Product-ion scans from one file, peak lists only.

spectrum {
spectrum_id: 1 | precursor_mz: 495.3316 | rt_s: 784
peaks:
495.332 <1345>, 478.326 <2922>, 477.322 <8169>, 460.315 <3594>, 459.311 <10000>, 442.305 <2485>, 441.299 <7529>, 423.289 <1102>,
372.227 <1923>, 371.220 <6685>, 357.200 <2253>, 353.213 <854>, 347.222 <1647>, 339.197 <750>, 329.211 <2900>, 311.200 <1841>,
303.196 <1298>, 301.182 <1938>
}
